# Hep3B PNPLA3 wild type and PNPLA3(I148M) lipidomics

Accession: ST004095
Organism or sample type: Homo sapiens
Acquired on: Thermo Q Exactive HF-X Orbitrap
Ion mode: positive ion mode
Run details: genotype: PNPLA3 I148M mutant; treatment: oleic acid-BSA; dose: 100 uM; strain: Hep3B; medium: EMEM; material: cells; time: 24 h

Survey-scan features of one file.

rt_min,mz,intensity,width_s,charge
20.12,231.196,3.4e6,6,-
20.12,925.316,3.1e6,5,1
20.12,1863.545,2.9e6,6,-
20.12,231.203,2.8e6,7,-
20.12,1811.514,2.7e6,5,1
20.12,1795.561,2.3e6,7,-
20.12,224.698,1.8e6,6,-
20.12,203.727,1.8e6,4,-
20.12,231.453,1.8e6,5,-
20.13,881.751,4.8e6,14,1
20.13,599.503,4.8e6,6,1
20.13,214.477,4.5e6,8,-
20.13,1883.600,3.3e6,5,1
20.13,933.790,3.1e6,7,-
20.13,890.957,2.6e6,6,-
20.13,927.866,1.8e6,5,-
20.13,237.700,1.3e6,6,-
20.15,651.535,4.8e6,5,-
20.16,962.818,7.2e6,5,-
20.16,1710.547,4.7e6,8,-
20.16,1703.505,4.6e6,4,-
20.16,684.611,2.1e6,179,-
20.20,931.815,4.0e6,14,-
20.20,916.832,2.3e6,12,-
20.21,841.583,5.8e6,11,-
20.21,856.052,5.0e6,6,1
20.21,904.796,4.4e6,5,-
20.21,1737.500,4.1e6,10,-
20.21,875.259,3.6e6,9,-
20.21,1635.522,3.6e6,5,-
20.21,895.715,3.4e6,11,-
20.21,218.949,3.1e6,11,-
20.21,212.194,2.7e6,10,-
20.21,212.439,2.5e6,8,-
20.23,883.419,6.5e6,6,-
20.23,218.698,4.7e6,9,-
20.23,857.758,4.3e6,11,-
20.23,218.692,4.1e6,7,-
20.23,827.710,3.7e6,9,-
20.23,218.943,3.4e6,5,-
20.23,831.740,2.7e6,6,-
20.23,879.790,2.4e6,8,-
20.25,212.189,2.6e6,9,-
20.27,910.786,6.1e6,6,1
20.27,908.764,5.6e6,9,-
20.27,1685.463,3.1e6,4,-
20.27,302.792,2.9e6,27,-
20.27,225.202,2.7e6,5,-
20.29,225.196,2.4e6,10,-
20.29,225.447,1.7e6,9,-
20.30,1787.581,4.2e6,10,-
20.30,1833.584,3.5e6,9,1
20.32,1808.576,7.1e6,7,-
20.32,1762.514,2.9e6,5,1
20.32,861.771,2.4e6,7,-
20.32,884.776,1.6e6,9,-
20.33,930.814,6.3e6,11,-
20.33,834.754,1.2e6,7,-
20.34,1693.522,2.7e6,10,1
20.36,1030.871,3.9e6,9,-
20.36,860.769,2.9e6,8,-
20.38,1786.581,7.0e6,10,-
20.38,1026.846,6.7e6,4,1
20.38,956.826,6.4e6,9,1
20.38,909.787,6.4e6,5,-
20.38,947.744,5.4e6,5,1
20.38,1788.527,2.8e6,5,1
20.38,942.842,2.6e6,7,-
20.38,666.601,2.0e6,19,-
20.38,231.700,2.0e6,4,-
20.38,231.706,1.9e6,10,-
20.38,231.951,1.6e6,5,-
20.38,963.907,1.4e6,7,-
20.39,990.850,3.5e6,13,1
20.39,1815.546,2.7e6,3,-
20.41,921.730,4.0e6,11,1
20.41,1777.530,2.3e6,9,-
20.41,482.405,1.7e6,7,-
20.41,658.595,1.3e6,7,-
20.42,1719.538,5.4e6,14,1
20.42,1748.560,3.9e6,11,-
20.42,699.603,2.9e6,19,-
20.42,985.882,2.5e6,18,-
20.42,313.321,2.2e6,21,-
20.43,944.827,5.3e6,5,1
20.43,1847.599,3.9e6,6,1
20.43,909.730,2.9e6,5,-
20.43,302.788,1.6e6,17,-
20.45,883.716,3.9e6,5,1
20.45,746.660,2.5e6,22,-
20.45,896.600,1.8e6,5,-
20.47,1029.867,7.3e6,13,-
20.47,918.811,6.8e6,5,1
20.47,1821.585,5.6e6,5,1
20.47,1739.511,3.7e6,4,-
20.47,215.698,1.7e6,5,-
20.47,215.693,1.7e6,5,-
20.48,1795.571,5.2e6,6,1
20.48,1713.497,2.6e6,4,-
20.48,687.630,2.4e6,21,-
20.48,1803.539,1.8e6,6,-
20.50,537.488,7.2e6,5,1
20.50,653.550,6.6e6,6,-
20.50,841.725,5.6e6,5,1
20.50,1770.558,5.3e6,4,-
20.50,1655.507,4.8e6,4,1
20.50,955.776,3.8e6,5,1
20.50,606.553,1.7e6,5,-
20.51,1859.601,3.9e6,5,1
20.51,723.601,2.5e6,10,-
20.51,552.507,2.1e6,10,-
20.51,992.859,2.1e6,13,-
20.51,614.483,1.8e6,11,-
20.51,759.673,1.4e6,6,-
20.53,1885.616,4.2e6,8,1
20.53,700.607,1.6e6,19,-
20.54,1849.616,6.0e6,5,1
20.54,969.958,4.8e6,5,-
20.54,988.879,3.5e6,5,-
20.54,1875.631,2.3e6,6,1
20.54,683.657,1.6e6,14,-
20.54,658.595,1.4e6,7,-
20.56,999.777,6.7e6,5,1
20.56,1019.877,4.4e6,4,1
20.56,244.707,3.0e6,5,-
20.56,244.715,2.7e6,5,-
20.56,970.940,2.4e6,5,-
20.57,718.646,2.2e6,21,-
20.57,244.958,1.9e6,4,-
20.57,963.907,1.8e6,7,-
20.59,935.805,4.8e6,6,1
20.59,657.593,2.8e6,8,-
20.59,994.873,2.7e6,5,1
20.59,274.274,2.4e6,20,-
20.59,993.862,2.4e6,7,-
20.59,684.612,2.2e6,19,-
20.59,654.553,2.1e6,11,-
20.59,668.617,2.1e6,22,-
20.60,973.763,6.0e6,4,1
20.60,881.754,3.5e6,4,-
20.60,238.455,1.9e6,8,-
20.62,931.773,6.9e6,5,-
20.62,966.849,6.4e6,4,-
20.62,663.454,1.6e6,19,-
20.63,923.745,3.7e6,4,-
20.63,945.863,3.7e6,4,-
20.65,885.790,7.5e6,7,1
20.65,1793.567,4.5e6,5,-
20.65,625.518,2.3e6,4,-
20.66,225.707,6.0e6,7,2
20.66,225.700,5.9e6,7,-
20.66,225.957,3.5e6,7,-
20.66,225.828,2.7e6,4,-
20.68,1785.586,6.6e6,6,1
20.68,903.333,6.1e6,5,1
20.68,225.951,3.7e6,8,-
20.71,219.202,3.4e6,6,-
20.72,214.477,6.6e6,7,-
20.72,870.245,6.0e6,6,-
20.72,885.462,5.7e6,4,-
20.72,219.447,3.0e6,6,-
20.74,219.196,3.5e6,5,-
20.74,219.453,2.3e6,5,-
20.75,843.571,3.8e6,5,-
20.75,212.698,2.3e6,4,-
20.77,549.488,6.1e6,7,1
20.77,1715.514,4.2e6,4,-
20.77,1056.894,3.2e6,13,-
20.77,666.658,1.9e6,23,-
20.78,575.503,7.6e6,8,1
20.78,523.472,3.6e6,4,-
20.78,1740.530,2.6e6,3,1
20.78,1689.496,2.4e6,5,-
20.80,829.724,5.5e6,5,-
20.80,383.330,2.9e6,5,-
20.80,938.821,2.3e6,8,1
20.81,601.519,6.1e6,6,1
20.81,1697.554,4.6e6,5,1
20.81,580.538,3.4e6,4,-
20.81,1766.536,3.2e6,4,-
20.81,1793.563,2.3e6,4,-
20.83,1839.633,5.6e6,8,1
20.83,1723.570,4.9e6,6,1
20.83,1030.880,4.6e6,17,1
20.83,923.746,2.5e6,6,-
20.83,909.778,2.2e6,4,-
20.83,666.601,2.1e6,22,-
20.84,656.569,1.8e6,7,-
20.86,867.812,7.1e6,5,-
20.86,1865.647,5.5e6,6,1
20.86,869.758,3.5e6,4,-
20.86,700.607,1.8e6,20,-
20.86,703.655,1.2e6,16,-
20.87,681.582,7.3e6,5,1
20.87,1891.664,7.1e6,5,1
20.87,1036.889,5.7e6,5,1
20.87,1944.698,5.4e6,4,1
20.87,963.837,5.3e6,4,1
20.87,1917.679,4.5e6,5,1
20.87,1001.794,3.5e6,4,-
20.87,989.903,2.9e6,5,-
20.87,937.823,2.8e6,6,-
20.87,245.211,1.8e6,5,-
20.89,1879.662,7.5e6,4,1
20.89,1363.204,4.5e6,4,1
20.89,911.806,2.3e6,9,-
20.89,949.760,2.1e6,9,-
20.89,627.535,1.9e6,7,-
20.89,282.279,1.1e6,13,-
20.89,238.708,1.0e6,5,-
20.90,690.618,7.7e6,4,1
20.90,1816.635,7.5e6,4,1
20.90,959.803,7.3e6,8,1
20.90,933.787,6.1e6,10,1
20.90,972.858,5.4e6,5,1
20.90,862.786,4.5e6,4,1
20.90,589.519,2.8e6,8,-
20.90,975.777,2.2e6,13,-
20.90,540.447,2.0e6,12,-
20.90,1011.882,1.8e6,11,-
20.90,956.914,1.6e6,5,-
20.90,632.569,1.4e6,5,-
20.92,1801.617,7.0e6,12,1
20.92,937.764,2.7e6,5,1
20.92,655.566,2.6e6,12,-
20.92,229.204,1.5e6,4,-
20.93,1564.405,4.1e6,7,1
20.93,891.738,3.0e6,4,-
20.93,834.792,1.6e6,7,-
20.93,222.951,1.3e6,4,-
20.95,911.746,7.0e6,5,1
20.95,891.717,4.6e6,5,-
20.95,891.903,3.4e6,4,-
20.95,883.097,3.1e6,6,-
20.95,1768.558,3.0e6,4,1
20.95,222.700,2.1e6,5,-
20.95,891.688,1.8e6,4,-
20.95,214.479,1.6e6,4,-
20.95,222.706,1.4e6,6,-
20.95,590.523,1.3e6,8,-
20.95,664.457,1.2e6,8,-
20.95,702.539,1.1e6,7,-
20.96,1590.420,3.7e6,6,1
20.96,1742.542,2.3e6,4,1
20.96,884.087,2.1e6,5,-
20.96,1589.419,2.0e6,4,-
20.96,614.484,1.5e6,12,-
20.96,216.196,1.4e6,4,-
20.96,384.326,1.3e6,11,-
20.96,713.655,1.0e6,9,-
20.98,683.608,4.5e6,22,1
20.98,885.732,3.9e6,6,1
20.98,857.416,2.8e6,4,-
20.98,1563.403,2.7e6,7,-
20.98,967.880,1.8e6,10,-
20.99,920.827,7.7e6,5,1
20.99,563.503,4.1e6,8,1
20.99,989.853,1.5e6,4,-
20.99,482.405,1.2e6,13,-
20.99,835.795,1.0e6,4,-
21.00,1062.906,4.0e6,5,1
21.00,1686.559,3.9e6,4,1
21.00,1027.809,2.7e6,5,1
21.00,552.507,2.0e6,7,-
21.00,759.673,2.0e6,15,-
21.00,707.602,1.9e6,6,-
21.00,274.274,1.8e6,21,-
21.00,1048.922,1.5e6,4,-
21.00,537.488,1.1e6,6,-
21.00,290.269,7.4e5,4,-
21.02,843.741,7.2e6,5,1
21.02,723.602,3.8e6,12,1
21.02,663.454,2.2e6,17,-
21.02,729.659,2.2e6,17,-
21.02,895.818,1.8e6,4,-
21.02,1917.682,1.7e6,5,-
21.02,949.763,1.5e6,4,-
21.02,496.421,1.0e6,9,-
21.04,989.908,1.6e6,4,-
21.04,971.940,1.5e6,4,-
21.04,1892.668,1.5e6,5,-
21.04,1943.695,1.5e6,5,1
21.04,1919.687,1.2e6,4,-
21.04,245.212,8.2e5,5,-
21.04,1906.681,8.0e5,5,-
21.05,745.656,6.2e6,19,1
21.05,370.355,5.7e6,4,-
21.05,1001.794,5.3e6,4,1
21.05,1036.891,5.1e6,5,1
21.05,1058.909,4.8e6,4,1
21.05,1022.910,2.3e6,4,-
21.05,963.837,1.8e6,5,-
21.05,1021.893,1.5e6,4,-
21.05,438.379,9.8e5,5,-
21.05,246.101,8.2e5,5,-
21.07,994.878,6.0e6,5,1
21.07,657.593,3.8e6,25,1
21.08,1893.677,6.3e6,4,1
21.09,1849.623,7.5e6,4,1
21.09,972.893,6.9e6,6,1
21.11,204.847,6.9e6,4,3
21.11,971.878,6.6e6,7,-
21.11,205.070,5.9e6,4,-
21.11,232.714,4.4e6,6,-
21.11,232.707,4.2e6,6,-
21.11,204.853,3.6e6,4,-
21.11,232.965,3.2e6,6,-
21.11,205.076,3.0e6,6,-
21.11,232.958,2.9e6,6,-
21.11,232.836,2.1e6,4,-
21.11,924.576,2.0e6,4,-
21.12,931.763,7.5e6,4,-
21.12,913.820,5.1e6,4,-
21.12,302.793,2.0e6,14,-
21.14,202.068,6.2e6,5,-
21.14,214.476,5.3e6,10,-
21.14,201.957,4.7e6,4,-
21.14,202.180,4.0e6,4,-
21.14,202.074,3.5e6,4,-
21.14,1823.611,3.1e6,4,-
21.14,1841.649,2.4e6,7,1
21.14,202.185,2.3e6,4,-
21.15,214.473,5.4e6,10,-
21.15,226.455,2.5e6,6,-
21.15,226.461,2.0e6,6,-
21.17,905.918,6.9e6,4,-
21.17,897.914,6.0e6,4,-
21.17,1797.595,5.5e6,4,-
21.17,905.347,4.8e6,4,-
21.17,226.204,4.1e6,5,-
21.17,925.763,4.0e6,5,-
21.17,226.211,3.1e6,4,-
21.18,1527.400,3.4e6,8,-
21.20,1771.576,4.9e6,4,1
21.20,702.651,2.2e6,61,-
21.21,871.246,5.0e6,4,-
21.21,886.488,4.7e6,4,-
21.21,887.503,2.9e6,4,-
21.21,640.603,2.8e6,7,-
21.21,219.700,2.6e6,4,-
21.21,302.789,2.0e6,8,-
21.21,219.706,1.9e6,5,-
21.21,219.951,1.8e6,5,-
21.23,934.843,6.9e6,4,1
21.23,1745.559,4.2e6,4,-
21.23,899.746,4.2e6,5,1
21.23,1475.369,3.8e6,4,1
21.24,1719.547,3.1e6,4,-
21.24,1780.636,1.5e6,6,-
21.24,658.596,1.5e6,227,-
21.24,629.551,1.4e6,4,-
21.26,1501.387,6.5e6,5,1
21.26,873.731,4.3e6,4,1
21.26,909.831,4.3e6,4,-
21.26,213.447,1.3e6,4,-
21.26,213.452,1.3e6,4,-
21.27,994.879,5.6e6,6,1
21.27,730.655,1.4e6,7,-
21.29,1237.157,4.0e6,4,1
21.29,243.211,2.4e6,6,-
21.29,903.819,2.3e6,18,-
21.29,936.807,2.1e6,5,-
21.29,1859.721,1.9e6,4,1
21.29,760.673,1.1e6,17,-
21.29,608.569,1.1e6,4,-
21.29,1065.926,1.0e6,8,-
21.30,1013.849,4.6e6,4,1
21.30,1808.696,4.0e6,4,-
21.30,671.574,2.8e6,4,1
21.30,257.226,2.8e6,4,-
21.30,1886.743,2.6e6,8,1
21.30,614.587,1.8e6,3,-
21.30,259.242,1.8e6,4,-
21.30,1029.824,1.4e6,5,-
21.30,1912.761,1.3e6,4,1
21.30,215.179,1.3e6,6,-
21.30,203.179,1.3e6,6,-
21.30,287.273,1.3e6,7,-
21.30,273.258,1.1e6,4,-
21.30,371.436,6.4e5,6,-
21.30,371.316,6.3e5,12,-
21.32,697.590,4.8e6,5,1
21.32,961.819,3.3e6,9,1
21.32,680.481,1.5e6,14,-
21.32,247.242,1.2e6,4,-
21.32,233.226,1.2e6,5,-
21.32,1938.772,1.1e6,5,1
21.32,201.164,1.0e6,4,-
21.32,713.563,9.3e5,4,-
21.32,1542.422,7.9e5,9,-
21.32,939.844,7.9e5,8,-
21.33,949.819,6.3e6,5,1
21.33,916.832,4.6e6,6,1
21.33,987.833,4.4e6,7,1
21.33,699.603,3.3e6,35,-
21.33,744.665,3.1e6,4,-
21.33,645.582,2.5e6,6,1
21.33,1000.891,2.0e6,6,1
21.33,965.794,1.5e6,6,1
21.33,723.510,1.3e6,5,-
